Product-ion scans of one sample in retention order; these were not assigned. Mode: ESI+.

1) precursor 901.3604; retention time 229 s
# MZ, intensity
177.0538, 16
349.0267, 9
413.9307, 12
429.6514, 9
482.1971, 8
487.1537, 10
542.5648, 9
610.2151, 9
622.0536, 10
730.7856, 12
743.9561, 10
827.1211, 11
874.1486, 9
901.3642, 100

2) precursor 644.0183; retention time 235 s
# MZ, intensity
91.0581, 7
168.0812, 7
182.0789, 6
247.1449, 6
441.9881, 7
471.5306, 7
492.0769, 6
493.0200, 8
507.6109, 7
551.9781, 9
552.3421, 6
635.3482, 6
641.0065, 11
644.0134, 100

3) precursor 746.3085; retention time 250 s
# MZ, intensity
211.0911, 7
214.1048, 10
247.1321, 8
297.1230, 61
299.3340, 8
495.5293, 7
509.2199, 7
540.0263, 7
583.1815, 12
583.2574, 100
584.2598, 30
588.2987, 8
589.3114, 7
746.3180, 47

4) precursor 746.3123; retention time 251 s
# MZ, intensity
222.1044, 13
237.1007, 16
269.1346, 20
297.1266, 82
298.1016, 14
298.1273, 31
299.1443, 28
467.0302, 12
582.3650, 13
583.2510, 100
584.2592, 62
585.2634, 16
662.6399, 13
746.3084, 62

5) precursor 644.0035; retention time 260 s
# MZ, intensity
86.0953, 13
89.9925, 9
205.0918, 11
283.0917, 9
298.0527, 10
413.3089, 11
432.3059, 10
450.1059, 10
455.1706, 9
499.1697, 14
567.0170, 12
583.9013, 11
587.6605, 11
644.0109, 100

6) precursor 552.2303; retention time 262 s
# MZ, intensity
201.1636, 9
395.2224, 50
396.2345, 11
413.2374, 44
414.2469, 15
431.2431, 21
489.0420, 9
493.1902, 23
511.1990, 33
512.2015, 15
512.2651, 9
529.2170, 100
530.2139, 35
531.2109, 9

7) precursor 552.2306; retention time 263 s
# MZ, intensity
172.9427, 11
395.2230, 42
413.2383, 71
414.2252, 14
431.2495, 36
449.2617, 13
493.1922, 36
511.2099, 60
512.1996, 10
529.2156, 100
530.2206, 52
531.2106, 23
548.2419, 11
550.5340, 11

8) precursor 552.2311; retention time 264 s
# MZ, intensity
144.1052, 6
269.1042, 5
335.0518, 9
395.2309, 8
413.2414, 37
414.2374, 8
431.2489, 26
432.2478, 6
493.1960, 19
511.2059, 15
512.2115, 11
529.2126, 100
530.2181, 30
531.2010, 11

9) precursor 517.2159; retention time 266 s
# MZ, intensity
142.9375, 100
201.1662, 14
285.0555, 11
324.9113, 9
337.1986, 9
339.2735, 9
341.2388, 9
357.2793, 11
457.1975, 10
472.2022, 9
475.2115, 10
475.8835, 10
515.3150, 11
515.3575, 12

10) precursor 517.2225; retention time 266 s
# MZ, intensity
142.9082, 13
142.9370, 100
157.1059, 12
162.1146, 12
201.0136, 11
293.0801, 11
413.3840, 15
430.0099, 12
437.5270, 12
460.3080, 14
471.5393, 14
501.3412, 15
515.2856, 17
517.2161, 66

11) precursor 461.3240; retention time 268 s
# MZ, intensity
80.9456, 7
147.1176, 9
157.0203, 7
161.0021, 7
200.1483, 7
225.0156, 9
255.7210, 7
258.9862, 7
369.2932, 8
409.2388, 7
409.2623, 10
418.2022, 8
444.2582, 8
461.3200, 100

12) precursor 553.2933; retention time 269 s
# MZ, intensity
355.2278, 19
355.2664, 49
356.2514, 12
373.2788, 15
395.2235, 24
413.2308, 33
431.2491, 22
493.1972, 19
511.2053, 24
529.1373, 11
529.2119, 100
530.2224, 23
531.2101, 11
553.2903, 16

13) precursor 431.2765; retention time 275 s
# MZ, intensity
79.0548, 6
120.0793, 7
135.1177, 7
175.1486, 7
237.9454, 7
254.2452, 7
304.8963, 6
389.9433, 6
399.3220, 8
413.3333, 6
418.1870, 7
429.1922, 6
429.2769, 6
431.2786, 100

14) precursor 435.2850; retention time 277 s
# MZ, intensity
95.0842, 12
139.0476, 35
139.1133, 11
140.9952, 9
167.1293, 13
235.8756, 14
279.1954, 10
287.9492, 9
351.1748, 9
381.3177, 10
385.3168, 12
393.2022, 11
397.3159, 9
435.2871, 100

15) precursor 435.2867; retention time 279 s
# MZ, intensity
121.0363, 8
121.1007, 9
122.0363, 4
132.9990, 5
139.0308, 5
139.0519, 56
139.1106, 13
185.1095, 5
274.1392, 4
279.2373, 5
348.8382, 5
417.2730, 11
418.2762, 8
435.2855, 100

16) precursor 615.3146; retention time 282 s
# MZ, intensity
161.1329, 20
190.9519, 21
313.1497, 36
383.3323, 73
395.2163, 20
401.3426, 17
402.3457, 21
413.2352, 40
419.3525, 22
431.2486, 17
449.2515, 24
493.1818, 20
511.2035, 42
615.3098, 100

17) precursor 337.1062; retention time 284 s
# MZ, intensity
120.0805, 9
138.9934, 9
140.0668, 9
156.8934, 9
180.1002, 17
186.9904, 9
239.0150, 9
256.8874, 10
257.1297, 10
286.1289, 12
299.1157, 12
308.1599, 9
324.0206, 10
337.1047, 100

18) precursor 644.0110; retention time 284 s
# MZ, intensity
111.0715, 8
177.0227, 11
268.0962, 7
299.2654, 10
328.0519, 8
359.1743, 8
393.1446, 11
408.1333, 8
516.5785, 7
585.1973, 8
618.2493, 8
636.5839, 8
642.4923, 10
644.0078, 100

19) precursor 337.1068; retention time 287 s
# MZ, intensity
98.9732, 6
137.9728, 5
166.0828, 7
180.1044, 8
189.0107, 6
215.0275, 6
223.0004, 7
306.0037, 8
306.2139, 9
315.1136, 6
318.2599, 6
320.1609, 7
322.0236, 9
337.1059, 100

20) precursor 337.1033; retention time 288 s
# MZ, intensity
117.9970, 6
121.1041, 6
124.0763, 7
228.0247, 6
237.1075, 6
299.1576, 6
302.9091, 6
303.1675, 7
310.9197, 12
315.0173, 6
320.9629, 8
328.1066, 8
331.2191, 6
337.1056, 100

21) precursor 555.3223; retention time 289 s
# MZ, intensity
131.0904, 33
229.0225, 42
243.1458, 50
280.2083, 33
335.2316, 36
345.1847, 35
397.2537, 34
397.3112, 33
399.4345, 40
416.8375, 43
476.3583, 56
506.1357, 36
542.5518, 45
553.2985, 100

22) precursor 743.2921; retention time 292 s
# MZ, intensity
194.0981, 12
212.1319, 18
227.1194, 27
241.1346, 25
257.1292, 12
281.1274, 22
283.1447, 13
299.1044, 13
299.1419, 100
457.1585, 45
458.1593, 26
461.1874, 42
487.0193, 14
743.2836, 55

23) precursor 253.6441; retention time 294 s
# MZ, intensity
145.1035, 5
183.1123, 6
191.0950, 5
196.1060, 6
197.1105, 5
206.1145, 9
215.0865, 6
215.1157, 23
224.1259, 100
228.2910, 8
233.1304, 33
236.1343, 6
242.1337, 5
245.1388, 5

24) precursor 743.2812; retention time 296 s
# MZ, intensity
211.0899, 6
213.1372, 5
227.1093, 7
239.1180, 9
241.1313, 14
269.1309, 5
284.1129, 7
299.1413, 100
300.1442, 17
457.1573, 12
459.1660, 6
461.1912, 33
585.2795, 10
743.2914, 27

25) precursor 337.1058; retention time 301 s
# MZ, intensity
105.0314, 4
162.0763, 5
207.0232, 5
234.9079, 6
247.9098, 4
275.1206, 5
277.2114, 5
298.1080, 4
299.9254, 5
302.0736, 9
313.0016, 4
325.9505, 5
335.2265, 15
337.1043, 100

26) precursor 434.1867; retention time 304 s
# MZ, intensity
107.0863, 15
119.0849, 100
120.0881, 13
135.0809, 51
147.0589, 9
175.0344, 7
176.0462, 10
233.0804, 13
242.0837, 7
281.1390, 11
300.1071, 16
367.1537, 15
415.2094, 22
416.2105, 15

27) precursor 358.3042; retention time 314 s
# MZ, intensity
86.0337, 58
101.0603, 59
107.0836, 58
119.0844, 98
121.1014, 90
133.1011, 72
135.1215, 97
147.1163, 88
149.1335, 100
163.1497, 61
187.1448, 62
193.1217, 62
201.1665, 59
221.1519, 74

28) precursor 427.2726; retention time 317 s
# MZ, intensity
82.0725, 30
85.0277, 41
125.0190, 33
215.1754, 31
275.8835, 30
285.2419, 100
315.1273, 30
320.1118, 36
350.0645, 30
374.0006, 30
392.2721, 33
402.8512, 42
425.3644, 32
427.2726, 79

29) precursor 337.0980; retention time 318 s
# MZ, intensity
129.0543, 62
133.9685, 62
158.9903, 62
173.1378, 55
179.9757, 57
196.0449, 60
219.9966, 57
275.1078, 69
284.2868, 57
292.9597, 55
294.1437, 100
298.0240, 62
314.9004, 62
322.0971, 67

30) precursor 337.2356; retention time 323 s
# MZ, intensity
113.0405, 75
170.9807, 69
242.1292, 67
264.9338, 81
270.1392, 69
277.0325, 81
279.1236, 69
290.0998, 78
291.0736, 72
292.1270, 81
294.2173, 83
305.1451, 100
310.8889, 69
330.1765, 86

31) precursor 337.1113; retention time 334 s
# MZ, intensity
84.0420, 64
139.0706, 62
142.9984, 67
160.0321, 56
170.9120, 79
190.9527, 62
195.1176, 87
217.0843, 69
248.9408, 54
295.9273, 100
316.1090, 100
317.2555, 54
320.9187, 77
321.2116, 62

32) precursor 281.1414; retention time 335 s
# MZ, intensity
81.0661, 49
85.0260, 60
96.0811, 49
131.0863, 51
133.0639, 87
154.9440, 40
201.0974, 38
211.0208, 45
215.9093, 40
253.2717, 40
254.2817, 38
257.8430, 60
260.1510, 47
264.2664, 100

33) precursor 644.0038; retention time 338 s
# MZ, intensity
136.9229, 22
172.9439, 34
191.9130, 12
213.9683, 12
231.1731, 12
236.9845, 15
539.2695, 15
557.2360, 19
557.2845, 60
581.3066, 16
594.3306, 12
598.3088, 26
599.2950, 14
644.0058, 100

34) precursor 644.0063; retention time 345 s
# MZ, intensity
136.9222, 18
154.9330, 17
172.9416, 22
190.9519, 20
195.9606, 12
214.9256, 14
317.0754, 14
539.2694, 48
540.2776, 15
557.2809, 56
558.2936, 29
598.3099, 21
602.0107, 15
644.0140, 100

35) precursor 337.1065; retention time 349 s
# MZ, intensity
119.0870, 5
156.1097, 5
187.1094, 4
203.0396, 5
216.1243, 5
259.0267, 5
259.1554, 7
282.9742, 5
299.1186, 5
309.0156, 4
310.9401, 5
319.3118, 5
335.1859, 5
337.1037, 100

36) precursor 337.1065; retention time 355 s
# MZ, intensity
102.0554, 8
133.1312, 7
144.0969, 9
158.9267, 5
159.1167, 6
166.0451, 12
238.0049, 6
259.9993, 8
265.1880, 7
272.1175, 6
289.1594, 11
293.0915, 6
296.1931, 7
337.1094, 100

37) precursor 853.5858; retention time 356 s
# MZ, intensity
197.1326, 6
253.1916, 8
267.1721, 8
274.9868, 7
276.9715, 6
396.1635, 8
398.0581, 7
404.8658, 9
410.9947, 8
463.2883, 8
692.7664, 10
724.4208, 8
745.2032, 8
853.5948, 100

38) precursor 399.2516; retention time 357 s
# MZ, intensity
83.0873, 17
85.0344, 16
99.1169, 9
101.0935, 13
133.9687, 9
199.0708, 46
299.1639, 100
300.1556, 11
312.1355, 9
319.9875, 7
331.9739, 8
349.2708, 9
397.3010, 12
399.2551, 70

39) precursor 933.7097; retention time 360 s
# MZ, intensity
230.1108, 3
243.0908, 4
261.1037, 7
319.1937, 9
337.2074, 31
338.2083, 8
343.2238, 7
355.2173, 74
356.2190, 25
357.2227, 5
373.2271, 12
635.4573, 100
636.4607, 57
637.4666, 12

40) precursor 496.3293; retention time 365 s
# MZ, intensity
104.1061, 34
105.1064, 5
124.9993, 13
167.1073, 5
184.0742, 100
185.0809, 14
258.1149, 7
313.2707, 10
329.0720, 5
347.3960, 4
407.4295, 4
478.3363, 15
484.7499, 4
494.2740, 4

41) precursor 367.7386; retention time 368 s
# MZ, intensity
118.9225, 10
136.9296, 12
184.0759, 15
198.9717, 10
237.1048, 10
257.1418, 22
266.1498, 15
275.1546, 100
277.1565, 22
293.1666, 69
297.1630, 11
298.1750, 12
304.1618, 9
321.1614, 13

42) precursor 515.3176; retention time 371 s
# MZ, intensity
104.1073, 32
149.0997, 8
165.8169, 8
184.0689, 11
240.0901, 9
313.2726, 19
353.2076, 12
371.8745, 9
416.4319, 8
459.2475, 100
460.2491, 17
467.2065, 9
513.3040, 10
515.3163, 94

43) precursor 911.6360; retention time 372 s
# MZ, intensity
184.0748, 10
218.1436, 8
264.2657, 13
317.0688, 12
338.1535, 9
411.3032, 10
466.3461, 9
498.3365, 11
613.1710, 9
622.3357, 8
775.9746, 9
908.7334, 9
909.4974, 10
911.6330, 100

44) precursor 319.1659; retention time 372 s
# MZ, intensity
84.0797, 69
112.9875, 59
182.0334, 56
223.9965, 59
232.9204, 75
236.1115, 62
237.0306, 66
240.0941, 69
240.1315, 75
253.0463, 69
267.1632, 66
269.9936, 100
302.3119, 69
303.0656, 88

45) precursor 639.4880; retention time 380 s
# MZ, intensity
321.2086, 13
322.2125, 3
339.2232, 100
340.2287, 15
343.2118, 4
357.2326, 89
358.2361, 24
359.2382, 3
362.2347, 2
375.2425, 39
376.2424, 11
377.2471, 3
636.3916, 3
639.4841, 87

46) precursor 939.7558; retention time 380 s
# MZ, intensity
321.2119, 7
339.2214, 42
340.2242, 8
345.2384, 11
357.2323, 47
358.2354, 8
375.2433, 20
376.2466, 4
639.4886, 100
640.4920, 40
641.4938, 10

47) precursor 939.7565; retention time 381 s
# MZ, intensity
321.2127, 7
339.2221, 34
340.2261, 5
345.2386, 6
357.2324, 37
358.2363, 8
375.2435, 19
376.2440, 5
639.4884, 100
640.4938, 35
641.4927, 11
643.4879, 2

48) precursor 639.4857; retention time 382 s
# MZ, intensity
165.0910, 8
321.2155, 27
322.2224, 6
337.1165, 6
339.2225, 100
340.2281, 26
357.2343, 86
358.2361, 13
359.2332, 6
375.2422, 21
460.2519, 6
573.3358, 7
608.0256, 7
639.4905, 91

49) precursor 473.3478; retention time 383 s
# MZ, intensity
156.0835, 4
157.0944, 4
296.2497, 3
301.0917, 4
302.9479, 3
335.1878, 4
357.2246, 5
364.9704, 4
378.2354, 3
398.3081, 4
399.2415, 4
447.0988, 4
453.0407, 4
473.3453, 100

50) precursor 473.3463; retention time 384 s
# MZ, intensity
93.0715, 13
104.1046, 8
107.0843, 11
153.1287, 9
168.9510, 11
175.1356, 16
262.2468, 8
317.1238, 11
333.0674, 8
399.2456, 9
403.2478, 9
471.2207, 9
471.3222, 9
473.3439, 100

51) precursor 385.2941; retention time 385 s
# MZ, intensity
84.0664, 8
97.0858, 6
109.1035, 6
133.0714, 7
148.0607, 6
149.0271, 8
188.9243, 8
297.6792, 6
303.2039, 6
327.2746, 7
351.0319, 6
357.2351, 11
369.3047, 14
385.2936, 100

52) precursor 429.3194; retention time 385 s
# MZ, intensity
80.9477, 9
85.0283, 6
89.0556, 9
101.0723, 6
151.0778, 6
151.0956, 7
226.8713, 7
294.1344, 6
325.3319, 7
346.6515, 7
382.8529, 7
390.7920, 8
427.3206, 8
429.3225, 100

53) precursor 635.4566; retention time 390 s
# MZ, intensity
186.2303, 2
321.2401, 7
337.1065, 21
337.2101, 13
338.1072, 7
338.2104, 4
355.2173, 100
356.2236, 19
373.2256, 73
374.1938, 3
374.2330, 13
375.2366, 3
633.3589, 5
635.4587, 69

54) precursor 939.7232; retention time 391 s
# MZ, intensity
321.2420, 2
343.2232, 100
344.2267, 18
345.2238, 3
355.2170, 4
356.2204, 3
373.2257, 3
635.4588, 4
636.4655, 5
637.4650, 8
641.4759, 31
642.4793, 12
643.4807, 2

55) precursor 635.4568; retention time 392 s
# MZ, intensity
201.1190, 3
264.2752, 3
321.2495, 5
337.1048, 19
337.2106, 7
338.2109, 3
343.2198, 4
355.2182, 70
356.2225, 10
373.2278, 71
374.2253, 12
633.3030, 3
633.3521, 10
635.4593, 100

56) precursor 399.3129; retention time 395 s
# MZ, intensity
85.0238, 8
117.9640, 8
123.1178, 10
193.9673, 14
199.0004, 9
210.9008, 10
245.9439, 11
302.9420, 12
336.9858, 11
340.2220, 8
343.2303, 8
360.2256, 12
366.9880, 9
399.3099, 100

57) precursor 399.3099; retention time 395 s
# MZ, intensity
84.0533, 7
85.0266, 22
115.9646, 20
125.9771, 12
151.9836, 16
185.0143, 9
265.1829, 9
280.3162, 7
281.0967, 7
378.0067, 13
378.0714, 11
387.0217, 9
397.2224, 8
399.3087, 100

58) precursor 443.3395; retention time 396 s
# MZ, intensity
81.0699, 11
83.0864, 8
120.0796, 12
128.9577, 8
165.0951, 16
233.1064, 8
237.1495, 8
266.9986, 8
327.2560, 10
345.2030, 16
394.7527, 8
400.3211, 9
441.2608, 9
443.3332, 100

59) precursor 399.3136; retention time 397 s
# MZ, intensity
104.1052, 9
113.9645, 5
119.0053, 8
131.9766, 6
137.0589, 6
194.9365, 6
217.0441, 5
247.9330, 8
264.2678, 6
287.0362, 6
332.9389, 5
337.1047, 6
355.8706, 6
399.3102, 100

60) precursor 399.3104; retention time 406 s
# MZ, intensity
85.0265, 3
149.9848, 3
172.9399, 2
248.1470, 2
250.8795, 2
295.2262, 2
317.1679, 2
330.0835, 2
341.1828, 8
350.6556, 4
368.2658, 2
377.0109, 2
387.0081, 2
399.3104, 100

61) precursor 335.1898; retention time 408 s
# MZ, intensity
80.9451, 27
174.9938, 30
187.0139, 30
190.9953, 30
225.0406, 28
226.0397, 32
227.0459, 57
269.0858, 28
279.0867, 32
302.2982, 76
313.2185, 28
328.9832, 34
333.1520, 100
333.3213, 28

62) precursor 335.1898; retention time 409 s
# MZ, intensity
86.0989, 74
149.1360, 84
151.9919, 53
157.0148, 71
164.8701, 61
187.0089, 100
203.0296, 92
243.0390, 55
245.0468, 76
284.2170, 92
291.1657, 63
303.1326, 58
315.0349, 53
333.2173, 95

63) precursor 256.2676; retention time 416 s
# MZ, intensity
81.0695, 62
107.0485, 70
109.1045, 85
113.1019, 57
143.0854, 57
162.1173, 80
164.9846, 100
180.9214, 70
208.0461, 65
219.2181, 67
224.1488, 62
236.1478, 62
251.9302, 67
252.0629, 70

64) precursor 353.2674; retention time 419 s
# MZ, intensity
107.0513, 8
131.0892, 13
158.0183, 11
184.0744, 19
209.0795, 9
293.1767, 14
311.1947, 10
329.1639, 11
331.1539, 13
331.3027, 16
338.3412, 13
351.1288, 12
351.1799, 15
353.2668, 100

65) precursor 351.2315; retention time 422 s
# MZ, intensity
95.0860, 6
119.0865, 7
158.0944, 7
171.1150, 8
184.0725, 8
184.1027, 7
212.1404, 6
227.1210, 10
310.2076, 7
331.2228, 13
331.3086, 8
332.2099, 6
349.2806, 8
351.2289, 100

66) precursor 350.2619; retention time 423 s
# MZ, intensity
112.0309, 32
123.0640, 24
131.0017, 27
140.0469, 24
160.1145, 31
167.0427, 31
175.1492, 28
223.0529, 28
239.2329, 34
264.2835, 25
313.2019, 44
313.2779, 31
316.2415, 26
331.2136, 100

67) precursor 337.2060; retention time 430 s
# MZ, intensity
83.0862, 34
95.0828, 41
140.9888, 84
167.0375, 48
181.0203, 45
181.0572, 62
186.9899, 50
189.0039, 54
194.1910, 35
201.0247, 55
203.0191, 100
211.0314, 59
254.0965, 46
335.1631, 76

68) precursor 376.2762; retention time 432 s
# MZ, intensity
135.1205, 26
164.1061, 21
244.1601, 20
247.2441, 25
265.2551, 67
266.2566, 22
334.1772, 21
334.3020, 17
335.1697, 17
337.2086, 19
339.2229, 17
339.2922, 31
359.2256, 18
376.2761, 100

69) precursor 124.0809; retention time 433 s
# MZ, intensity
107.0608, 100

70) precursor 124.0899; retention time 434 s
# MZ, intensity
83.0589, 7
102.9592, 6
107.0649, 5
115.9653, 9
124.0880, 100

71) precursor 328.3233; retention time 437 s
# MZ, intensity
81.0702, 7
137.1344, 8
170.1541, 8
192.1251, 9
203.0451, 12
207.1260, 12
231.0711, 9
269.1366, 9
277.1799, 9
284.1615, 8
311.2916, 14
325.1124, 10
326.2607, 7
328.3247, 100

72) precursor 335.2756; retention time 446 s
# MZ, intensity
93.0566, 35
132.0026, 39
138.0856, 35
149.0155, 47
167.0258, 29
187.1354, 100
195.1335, 37
196.1470, 37
205.1499, 24
214.1423, 30
224.1464, 33
226.2563, 25
317.2929, 23
317.3098, 27

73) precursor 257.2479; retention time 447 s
# MZ, intensity
83.0854, 6
85.1016, 15
101.0576, 8
107.0855, 8
109.1025, 9
117.0925, 11
119.0854, 10
124.1270, 10
125.0873, 8
139.1164, 11
145.1233, 7
181.1646, 8
239.2359, 7
257.2505, 100

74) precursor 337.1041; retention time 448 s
# MZ, intensity
124.0410, 4
165.0530, 4
168.0835, 3
218.9026, 3
219.1715, 3
247.1532, 3
251.2423, 3
267.1657, 5
291.8893, 5
295.1933, 8
317.2264, 5
331.2185, 8
335.2024, 5
337.1042, 100

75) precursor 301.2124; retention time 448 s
# MZ, intensity
95.0532, 3
124.1182, 3
136.1206, 3
152.1535, 4
173.0999, 5
184.8600, 3
185.1880, 4
240.2458, 12
244.8424, 3
257.2475, 6
258.2494, 17
275.2508, 4
277.2609, 3
301.2135, 100

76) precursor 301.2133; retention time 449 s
# MZ, intensity
83.0832, 8
85.1035, 4
89.0620, 5
117.0883, 3
147.1169, 4
209.0938, 4
239.2388, 5
240.2402, 14
241.2413, 3
256.2471, 4
258.2536, 29
259.2542, 10
276.2631, 12
301.2136, 100

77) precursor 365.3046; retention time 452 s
# MZ, intensity
139.0758, 10
184.0755, 6
200.1363, 8
253.1235, 7
269.2233, 6
363.1360, 5
363.2870, 39
363.3698, 18
365.3091, 100

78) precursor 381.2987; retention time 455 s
# MZ, intensity
140.9829, 7
150.1227, 6
167.0393, 8
170.9926, 7
174.9871, 10
184.0715, 10
185.0129, 7
205.0206, 9
338.3444, 18
339.1784, 9
339.2199, 9
357.1885, 37
358.1973, 11
381.2993, 100

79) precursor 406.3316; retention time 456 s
# MZ, intensity
166.0882, 3
171.1365, 5
184.0700, 4
236.8646, 4
291.8136, 4
322.9864, 4
339.2247, 6
340.2140, 3
342.6765, 6
360.3235, 12
361.3272, 5
366.1837, 4
377.4265, 4
406.3316, 100

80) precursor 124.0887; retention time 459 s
# MZ, intensity
123.0358, 3
123.0908, 26
123.9608, 7
124.0394, 7
124.0864, 100

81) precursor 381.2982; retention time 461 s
# MZ, intensity
109.1006, 66
110.1044, 7
111.1267, 7
127.1130, 4
159.1151, 7
185.0121, 5
197.0573, 6
216.8297, 5
295.2296, 6
337.1274, 6
359.2540, 9
370.4336, 5
378.3496, 6
381.2965, 100

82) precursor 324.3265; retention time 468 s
# MZ, intensity
101.0746, 8
119.0856, 9
152.1459, 10
158.9604, 12
159.1095, 10
178.0433, 9
184.9698, 8
221.2323, 8
237.2940, 8
253.1383, 10
279.9125, 8
281.9568, 7
322.3473, 7
324.3293, 100

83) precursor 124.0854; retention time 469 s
# MZ, intensity
83.0591, 6
124.0862, 100

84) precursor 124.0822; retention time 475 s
# MZ, intensity
82.1060, 57
95.0620, 43
115.9612, 100
116.9720, 34

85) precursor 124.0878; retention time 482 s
# MZ, intensity
84.0430, 3
106.0267, 3
115.9651, 3
116.9693, 5
124.0853, 100

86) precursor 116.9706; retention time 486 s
# MZ, intensity
92.9462, 100
102.9372, 21
110.9622, 39
116.9732, 76

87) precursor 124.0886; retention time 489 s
# MZ, intensity
103.8466, 3
116.9672, 3
124.0862, 100

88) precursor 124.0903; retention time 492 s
# MZ, intensity
81.0678, 3
84.0442, 5
116.9717, 4
124.0871, 100

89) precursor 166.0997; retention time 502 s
# MZ, intensity
80.9435, 7
107.0486, 9
116.8360, 6
120.0748, 13
124.0842, 40
125.0708, 14
126.1226, 9
166.0978, 100

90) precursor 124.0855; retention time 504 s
# MZ, intensity
83.0620, 2
108.0571, 1
115.9641, 2
116.9709, 1
124.0863, 100

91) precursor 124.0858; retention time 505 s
# MZ, intensity
83.0600, 2
115.9632, 1
117.9789, 2
124.0868, 100

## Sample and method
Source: Homo sapiens
MS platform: impact
Preparation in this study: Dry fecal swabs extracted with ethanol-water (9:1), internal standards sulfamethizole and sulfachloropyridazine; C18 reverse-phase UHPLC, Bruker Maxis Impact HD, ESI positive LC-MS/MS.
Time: day 18
Method: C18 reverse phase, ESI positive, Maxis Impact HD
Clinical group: healthy
Material: feces
Extract: ethanol-water (9:1)
Dataset: Malawi Legume Study
MassIVE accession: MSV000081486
